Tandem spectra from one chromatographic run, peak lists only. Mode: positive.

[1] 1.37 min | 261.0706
83.9973:100.0;
86.0495:17.2;
98.9307:72.4;
104.0099:46.2;
116.9459:56.3;
120.0410:11.5;
130.0122:18.7;
132.9952:32.7;
134.9604:46.5;
150.0243:34.1;
152.9734:26.1;
167.0497:31.2;
170.0300:12.2;
213.0637:27.8

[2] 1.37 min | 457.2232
72.0302:6.1;
83.9966:11.2;
118.0464:41.6;
180.0464:7.1;
183.0837:100.0;
184.0861:11.0;
211.0822:14.8;
228.1114:4.3;
229.0954:85.7;
230.0989:10.7

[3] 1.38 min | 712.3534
116.0305:17.5;
129.0646:4.0;
227.0791:16.3;
240.1137:12.2;
245.0909:4.9;
351.1539:14.9;
356.1336:4.0;
369.1655:51.5;
370.1689:10.9;
484.2353:100.0;
485.2375:24.7;
486.2447:4.5

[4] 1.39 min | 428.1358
83.9971:19.0;
102.0118:21.6;
127.0853:12.8;
133.9894:13.4;
153.0324:15.6;
155.0847:31.1;
181.0317:13.8;
183.0838:100.0;
201.0971:35.4;
229.0954:29.4;
238.1319:16.1;
266.1308:93.3;
267.1331:12.4;
312.1412:52.1

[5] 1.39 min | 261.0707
83.9970:100.0;
86.0492:27.1;
98.9314:59.6;
104.0094:40.2;
116.9461:49.2;
120.0421:13.9;
130.0132:37.2;
132.9951:63.2;
134.9590:42.3;
150.0247:25.0;
152.9732:25.1;
167.0512:45.0;
195.0491:15.3;
212.9876:13.0

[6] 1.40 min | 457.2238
72.0296:6.7;
83.9972:9.4;
118.0462:33.6;
180.0485:6.2;
183.0842:100.0;
184.0874:8.7;
211.0826:12.1;
229.0958:74.8;
230.0985:8.2

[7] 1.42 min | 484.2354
84.0335:13.9;
116.0302:37.0;
129.0645:100.0;
195.0858:18.7;
222.0994:32.0;
227.0794:56.3;
240.1130:77.8;
286.1225:25.9;
323.1569:10.7;
341.1705:11.8;
351.1542:35.3;
369.1663:95.1;
370.1692:17.2;
484.2353:21.7

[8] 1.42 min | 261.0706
83.9971:100.0;
86.0498:36.7;
98.9312:79.4;
104.0097:44.3;
116.9459:55.6;
120.0414:13.7;
130.0117:31.0;
132.9951:65.4;
134.9602:30.7;
150.0249:28.6;
152.9731:30.3;
167.0504:61.8;
170.0289:17.6;
213.0616:26.8

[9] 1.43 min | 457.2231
72.0304:6.5;
83.9967:8.0;
118.0467:37.0;
180.0476:6.8;
183.0841:100.0;
184.0877:9.4;
211.0831:11.2;
229.0956:73.9;
230.0992:10.0

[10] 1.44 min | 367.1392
118.0256:11.3;
130.0279:30.4;
132.0451:12.9;
144.0454:34.9;
146.0255:73.5;
156.0475:23.5;
183.0636:18.2;
188.0423:100.0;
189.0457:12.7;
218.0414:11.1;
229.0748:33.5;
276.1055:10.0;
303.1179:10.8;
332.1007:23.5

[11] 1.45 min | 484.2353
84.0331:11.5;
116.0302:38.0;
129.0646:100.0;
195.0862:14.5;
222.1009:27.9;
227.0800:52.3;
240.1128:74.3;
241.1164:9.9;
286.1230:23.0;
323.1576:11.2;
351.1539:33.5;
369.1660:85.6;
370.1694:16.8;
484.2354:17.5

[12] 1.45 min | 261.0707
83.9968:100.0;
86.0499:20.0;
98.9313:63.7;
104.0099:41.4;
110.0291:13.6;
116.9456:47.5;
130.0122:37.4;
132.9942:72.1;
134.9601:53.3;
150.0244:32.7;
152.9737:18.0;
167.0502:61.5;
195.0494:13.7;
213.0607:20.0

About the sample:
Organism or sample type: Photobacterium galatheae
Instrument: impact HD
Study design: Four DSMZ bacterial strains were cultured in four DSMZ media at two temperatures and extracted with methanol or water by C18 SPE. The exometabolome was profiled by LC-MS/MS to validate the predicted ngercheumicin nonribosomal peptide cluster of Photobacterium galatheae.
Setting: growth temperature 30 C
Strain: DSM 100496
Extract: water
Medium: DSMZ medium 535
Dataset: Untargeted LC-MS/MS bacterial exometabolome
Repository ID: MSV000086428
